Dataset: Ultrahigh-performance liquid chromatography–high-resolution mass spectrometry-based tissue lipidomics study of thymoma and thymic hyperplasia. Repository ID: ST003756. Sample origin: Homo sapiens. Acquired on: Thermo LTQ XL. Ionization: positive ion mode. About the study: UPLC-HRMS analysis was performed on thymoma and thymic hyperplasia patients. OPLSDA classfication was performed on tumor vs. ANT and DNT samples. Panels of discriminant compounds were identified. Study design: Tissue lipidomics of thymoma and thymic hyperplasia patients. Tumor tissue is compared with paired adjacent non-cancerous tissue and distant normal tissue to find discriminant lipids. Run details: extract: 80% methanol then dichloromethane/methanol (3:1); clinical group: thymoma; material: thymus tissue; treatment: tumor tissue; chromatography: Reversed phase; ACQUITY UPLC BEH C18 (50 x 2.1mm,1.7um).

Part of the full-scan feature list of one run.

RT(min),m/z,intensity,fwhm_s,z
5.60,818.564,2.3e4,12,1
5.60,875.540,2.0e4,8,2
5.60,836.536,1.8e4,9,2
5.60,834.524,1.6e4,9,1
5.60,265.008,1.5e4,15,-
5.60,806.907,1.3e4,11,2
5.60,267.982,1.3e4,14,-
5.61,738.505,1.1e5,7,1
5.61,756.519,4.4e4,14,1
5.61,584.559,3.1e4,11,1
5.61,198.722,1.9e4,7,-
5.61,807.623,1.7e4,6,-
5.61,756.498,1.5e4,16,1
5.61,756.628,1.4e4,18,-
5.61,862.549,1.4e4,8,-
5.61,756.474,1.3e4,15,-
5.61,806.800,1.3e4,11,-
5.63,121.122,1.3e5,50,1
5.63,196.844,2.0e4,5,-
5.63,835.590,2.0e4,8,-
5.63,251.143,1.5e4,14,-
5.63,766.536,1.2e4,9,1
5.64,250.956,4.8e4,19,-
5.66,102.127,1.1e5,5,-
5.66,806.540,8.1e4,5,-
5.66,756.586,4.8e4,18,1
5.66,780.529,3.3e4,11,1
5.66,780.587,2.9e4,9,1
5.66,757.535,2.8e4,18,-
5.66,756.488,2.3e4,14,1
5.66,778.535,1.7e4,11,1
5.66,762.504,1.6e4,7,1
5.67,554.512,2.4e4,7,1
5.69,785.587,4.3e4,5,1
5.70,111.091,7.0e4,4,-
5.70,828.607,2.1e4,8,1
5.70,756.616,1.6e4,18,-
5.72,115.122,9.0e4,5,-
5.72,756.593,2.7e4,11,-
5.72,516.424,1.4e4,17,1
5.74,692.520,8.8e4,8,1
5.74,116.143,2.6e4,10,-
5.74,274.274,2.5e4,38,1
5.74,324.216,1.8e4,9,-
5.74,141.138,1.5e4,13,-
5.74,756.502,1.3e4,9,-
5.75,111.091,8.0e4,7,1
5.75,174.160,7.2e4,9,-
5.75,145.169,4.9e4,9,-
5.75,139.122,3.6e4,8,-
5.75,436.341,3.5e4,9,1
5.75,184.180,2.7e4,8,-
5.75,116.106,2.0e4,8,-
5.75,157.133,1.6e4,6,-
5.75,125.107,1.5e4,10,-
5.75,185.164,1.4e4,14,-
5.75,114.091,1.3e4,13,-
5.77,104.106,2.7e4,8,-
5.77,130.158,1.2e4,8,-
5.78,115.122,1.0e5,7,-
5.78,171.149,2.4e4,37,-
5.78,117.138,1.9e4,8,-
5.78,196.843,1.6e4,8,-
5.80,783.498,1.7e4,9,1
5.80,100.111,1.4e4,8,-
5.81,782.609,1.3e5,8,1
5.81,898.534,1.3e4,13,-
5.83,783.466,1.9e4,9,-
5.83,879.564,1.6e4,10,-
5.85,721.584,5.7e4,12,1
5.85,804.548,3.6e4,13,-
5.85,195.645,2.7e4,13,2
5.85,784.553,2.7e4,8,-
5.85,783.510,2.4e4,13,-
5.85,196.836,2.1e4,5,-
5.85,902.612,1.3e4,10,1
5.85,859.529,1.3e4,6,1
5.86,369.350,4.1e4,18,1
5.86,930.603,2.6e4,11,1
5.86,885.544,1.4e4,14,1
5.86,782.311,1.2e4,8,-
5.88,100.288,9.6e4,6,-
5.88,782.433,1.6e4,14,-
5.89,810.597,6.1e4,15,1
5.89,100.399,4.5e4,10,-
5.89,782.494,4.2e4,9,-
5.89,782.675,3.1e4,6,1
5.89,814.535,2.1e4,12,1
5.89,198.722,1.4e4,19,-
5.91,816.572,1.4e5,23,1
5.91,196.839,2.2e4,10,-
5.91,703.573,2.1e4,17,-
5.92,805.552,1.6e4,12,-
5.94,715.572,2.0e4,10,1
5.94,783.647,1.6e4,15,-
5.95,782.542,9.2e4,7,-
5.95,832.558,3.1e4,10,-
5.95,832.618,3.1e4,11,1
5.95,832.545,2.0e4,13,1
5.95,866.586,1.5e4,22,-
5.95,832.638,1.2e4,11,1
5.97,714.505,5.4e4,10,1
5.97,701.557,2.2e4,13,1
5.98,790.534,7.6e4,9,1
5.98,652.447,4.2e4,9,1
5.98,784.508,2.1e4,14,1
5.98,196.841,1.9e4,7,-
6.00,624.415,2.3e4,9,1
6.00,540.512,1.5e4,8,1
6.03,928.588,1.1e5,13,1
6.03,810.525,4.7e4,14,-
6.03,738.505,4.6e4,12,1
6.06,814.556,6.0e4,12,1
6.06,740.557,3.6e4,10,1
6.06,429.403,3.5e4,19,1
6.06,1192.799,1.7e4,7,1
6.06,566.548,1.6e4,10,-
6.06,540.558,1.2e4,9,1
6.08,811.528,1.7e4,16,1
6.08,742.537,1.7e4,11,1
6.13,631.494,1.2e5,8,1
6.13,766.573,6.5e4,13,1
6.13,756.530,1.8e4,16,-
6.13,822.597,1.5e4,10,1
6.13,886.577,1.4e4,5,1
6.14,241.252,1.3e5,9,1
6.14,586.436,4.3e4,9,1
6.14,603.463,1.7e4,9,1
6.16,756.520,2.1e4,8,1
6.16,660.638,1.2e4,27,-
6.17,429.371,6.3e4,8,-
6.17,772.526,5.9e4,10,1
6.17,790.572,4.7e4,11,1
6.19,572.486,1.7e4,9,-
6.21,266.284,1.1e5,10,1
6.21,842.587,9.8e4,11,1
6.21,760.510,3.9e4,12,1
6.21,309.315,3.4e4,12,-
6.21,544.455,2.3e4,11,1
6.22,808.658,2.4e4,8,1
6.22,808.498,1.9e4,9,-
6.24,196.837,2.3e4,6,-
6.24,808.691,1.5e4,9,-
6.25,808.640,2.3e4,9,1
6.25,806.425,2.2e4,8,3
6.25,806.412,2.0e4,10,3
6.25,273.493,1.6e4,22,-
6.25,808.733,1.2e4,9,2
6.27,807.547,8.0e4,9,-
6.27,809.557,2.2e4,7,1
6.27,820.581,2.2e4,24,1
6.27,201.895,1.8e4,12,2
6.27,922.533,1.5e4,14,1
6.27,808.668,1.4e4,13,-
6.27,806.306,1.2e4,7,2
6.28,828.547,3.5e4,12,1
6.28,201.645,3.2e4,13,-
6.28,196.834,2.6e4,5,-
6.28,1197.822,2.0e4,10,-
6.28,806.341,1.8e4,5,3
6.28,806.368,1.8e4,10,3
6.28,806.316,1.5e4,8,2
6.28,202.147,1.5e4,12,-
6.28,806.806,1.3e4,7,2
6.28,807.381,1.2e4,8,-
6.30,806.249,1.4e4,12,2
6.31,806.632,4.8e4,13,1
6.31,807.635,2.4e4,13,-
6.31,806.462,2.3e4,14,1
6.31,807.477,1.4e4,10,1
6.33,790.538,8.6e4,12,1
6.33,806.433,1.9e4,11,-
6.34,832.619,3.5e4,14,1
6.34,832.541,2.8e4,5,1
6.34,806.668,1.9e4,15,1
6.34,806.290,1.3e4,11,-
6.36,764.542,9.1e4,12,1
6.36,196.843,2.1e4,3,-
6.37,807.536,2.5e4,7,-
6.37,746.510,1.4e4,11,1
6.39,786.527,4.2e4,14,1
6.39,833.613,2.2e4,11,-
6.39,691.572,1.2e4,8,1
6.41,790.557,6.3e4,9,1
6.42,576.548,5.9e4,8,1
6.42,884.612,4.1e4,17,1
6.42,1024.673,1.7e4,11,1
6.44,1135.705,2.2e4,8,1
6.44,429.403,1.9e4,10,-
6.45,833.563,1.6e4,7,-
6.47,555.544,1.0e5,5,1
6.47,102.091,3.4e4,144,-
6.47,818.602,2.4e4,8,1
6.48,492.476,2.1e4,8,1
6.48,103.111,2.0e4,9,-
6.50,742.571,1.7e4,10,1
6.50,196.843,1.3e4,8,-
6.52,750.561,1.6e4,8,1
6.53,904.587,4.3e4,16,1
6.55,704.539,4.8e4,15,1
6.55,773.535,4.5e4,14,-
6.56,704.554,1.0e5,6,-
6.56,766.571,4.6e4,13,1
6.56,808.566,1.9e4,5,-
6.56,1066.832,1.4e4,10,2
6.58,725.553,4.3e4,14,1
6.58,816.586,2.1e4,11,-
6.58,707.577,2.0e4,7,-
6.58,703.777,1.8e4,12,-
6.58,728.518,1.4e4,17,1
6.58,703.322,1.3e4,9,-
6.58,156.352,1.2e4,4,-
6.59,715.549,3.4e4,12,2
6.59,706.504,2.4e4,8,1
6.59,703.402,2.2e4,8,1
6.59,703.378,2.2e4,11,3
6.59,703.307,2.0e4,15,2
6.59,703.841,1.9e4,13,-
6.59,156.240,1.9e4,4,-
6.59,705.546,1.7e4,12,-
6.59,703.889,1.6e4,7,-
6.59,703.316,1.4e4,14,2
6.59,703.990,1.2e4,9,-
6.61,703.361,1.8e4,7,3
6.61,703.869,1.5e4,10,2
6.61,703.240,1.5e4,10,2
6.61,703.918,1.3e4,9,3
6.61,703.292,1.3e4,13,2
6.61,703.948,1.2e4,10,3
6.62,175.896,4.1e4,16,2
6.62,705.560,2.6e4,12,-
6.62,774.539,2.3e4,14,-
6.62,708.556,2.2e4,11,-
6.62,156.352,2.1e4,4,-
6.62,705.746,1.6e4,7,1
6.62,704.434,1.4e4,11,3
6.62,703.347,1.2e4,14,2
6.64,704.635,4.3e4,12,-
6.64,704.530,3.0e4,7,-
6.64,176.021,2.2e4,11,-
6.64,703.354,1.9e4,14,2
6.64,703.340,1.9e4,8,2
6.64,685.563,1.8e4,16,-
6.65,703.643,5.7e4,12,1
6.65,196.836,2.4e4,10,-
6.65,703.900,1.8e4,10,2
6.65,703.333,1.3e4,13,2
6.67,704.598,1.3e5,15,-
6.67,703.535,9.8e4,12,-
6.67,792.571,8.4e4,9,1
6.67,703.651,4.6e4,13,1
6.67,703.508,4.4e4,14,1
6.67,706.562,2.6e4,6,-
6.68,703.523,1.1e5,10,1
6.68,703.624,8.9e4,13,1
6.68,766.538,7.0e4,8,1
6.68,703.494,5.1e4,10,1
6.68,703.665,4.9e4,13,1
6.68,706.518,3.3e4,7,1
6.68,703.273,1.4e4,10,-
6.68,703.281,1.4e4,6,-
6.68,890.570,1.3e4,11,-
6.70,176.146,1.7e4,16,-
6.70,703.933,1.2e4,14,-
6.71,703.740,2.3e4,14,-
6.71,707.584,1.9e4,10,-
6.73,748.526,7.2e4,12,1
6.73,755.050,2.4e4,9,2
6.73,185.376,2.3e4,7,-
6.73,732.504,1.4e4,7,-
6.74,782.463,6.9e4,4,1
6.74,732.521,3.3e4,10,-
6.74,782.122,1.4e4,8,-
6.76,782.523,1.3e5,6,-
6.76,782.482,6.9e4,5,-
6.76,784.551,4.9e4,16,-
6.76,818.601,3.7e4,8,1
6.76,804.547,2.9e4,17,1
6.76,782.885,2.5e4,12,2
6.76,198.721,2.5e4,12,-
6.76,783.721,2.5e4,14,-
6.76,783.700,2.0e4,7,-
6.76,784.022,1.2e4,10,-
6.76,782.134,1.2e4,4,-
6.77,782.400,5.5e4,7,3
6.77,782.424,5.2e4,6,3
6.77,782.366,3.6e4,19,3
6.77,782.782,3.6e4,5,-
6.77,782.355,3.0e4,15,2
6.77,782.291,2.9e4,15,-
6.77,783.421,2.7e4,5,3
6.77,782.869,1.9e4,13,2
6.77,704.551,1.9e4,6,-
6.77,783.860,1.4e4,13,-
6.77,617.877,1.4e4,9,-
6.77,782.965,1.4e4,6,3
6.79,782.242,3.1e4,11,1
6.79,782.302,2.7e4,17,1
6.79,783.701,2.6e4,13,-
6.79,781.573,1.6e4,13,-
6.79,782.136,1.5e4,10,-
6.79,783.823,1.4e4,11,-
6.79,785.048,1.3e4,11,3
6.79,788.587,1.3e4,12,-
6.80,173.907,1.1e5,4,-
6.80,195.770,3.7e4,11,-
6.80,782.826,2.6e4,16,2
6.80,782.845,2.6e4,15,2
6.80,782.893,2.5e4,10,2
6.80,782.260,1.9e4,15,-
6.80,782.165,1.8e4,12,-
6.80,782.949,1.6e4,6,-
6.80,784.959,1.4e4,11,-
6.80,784.871,1.4e4,11,2
6.80,783.959,1.3e4,5,2
6.80,782.064,1.3e4,10,-
6.80,196.921,1.3e4,24,-
6.80,776.253,1.3e4,17,-
6.82,173.795,1.1e5,6,-
6.82,783.517,7.5e4,16,-
6.82,195.645,7.4e4,19,2
6.82,196.844,4.9e4,4,-
6.82,782.342,3.2e4,14,3
6.82,195.895,3.2e4,19,-
6.82,782.906,3.2e4,13,1
6.82,782.229,2.8e4,12,2
6.82,782.925,2.4e4,12,2
6.82,429.084,2.2e4,12,-
6.82,794.881,2.1e4,23,-
6.82,732.596,2.0e4,6,-
6.82,174.017,2.0e4,6,-
6.82,782.152,1.8e4,11,1
6.82,783.231,1.6e4,8,-
6.82,812.539,1.5e4,29,-
6.82,784.990,1.4e4,7,-
6.82,782.984,1.4e4,10,3
6.83,173.907,8.6e4,6,-
6.83,783.500,7.0e4,12,1
6.83,783.672,4.2e4,17,1
6.83,782.326,4.0e4,7,3
6.83,782.807,3.7e4,16,1
6.83,273.493,3.7e4,11,-
6.83,782.251,2.7e4,13,-
6.83,783.733,2.5e4,16,-
6.83,783.836,2.0e4,11,2
6.83,782.094,2.0e4,8,1
6.83,783.033,1.8e4,12,-
6.83,783.171,1.6e4,6,-
6.83,783.182,1.2e4,10,-
6.83,788.966,1.2e4,15,-
6.85,782.635,1.3e5,13,1
6.85,783.636,6.6e4,12,1
6.85,782.331,2.2e4,14,-
6.85,782.971,2.1e4,9,-
6.85,783.759,2.0e4,12,-
6.85,785.117,1.9e4,14,1
6.85,783.886,1.5e4,4,-
6.85,783.267,1.5e4,9,2
6.86,782.506,1.3e5,15,1
6.86,782.642,1.1e5,18,1
6.86,196.841,4.8e4,7,-
6.86,783.492,4.7e4,14,-
6.86,785.596,3.7e4,8,-
6.86,783.711,2.9e4,9,-
6.86,782.210,2.6e4,12,1
6.86,791.555,2.5e4,7,-
6.86,782.954,2.0e4,9,-
6.86,782.189,2.0e4,15,-
6.86,782.108,2.0e4,9,1
6.86,782.051,1.7e4,9,3
6.86,782.874,1.6e4,9,3
6.86,782.036,1.5e4,13,-
6.86,733.581,1.4e4,13,-
6.88,782.691,5.7e4,17,-
6.88,782.408,4.5e4,11,3
6.88,784.525,2.2e4,18,-
6.88,783.409,1.7e4,13,3
6.88,783.127,1.4e4,12,3
6.89,196.839,4.9e4,7,-
6.89,783.483,3.4e4,15,-
6.89,782.817,2.3e4,15,-
6.89,782.857,2.1e4,8,2
6.89,782.219,2.1e4,13,-
6.89,782.936,2.1e4,10,2
6.89,808.409,2.0e4,11,3
6.89,782.200,1.7e4,14,-
6.89,742.573,1.7e4,22,-
6.89,830.562,1.6e4,13,-
6.89,898.534,1.4e4,19,-
6.89,776.622,1.2e4,11,-
6.91,808.542,1.3e5,7,-
6.91,198.723,3.1e4,19,-
6.91,808.383,1.9e4,9,-
6.91,176.685,1.9e4,9,-
6.91,176.797,1.7e4,11,-
6.91,822.597,1.7e4,15,-
6.91,808.918,1.4e4,8,-
6.91,716.566,1.3e4,4,-
6.91,784.505,1.3e4,9,-
6.91,783.894,1.3e4,14,-
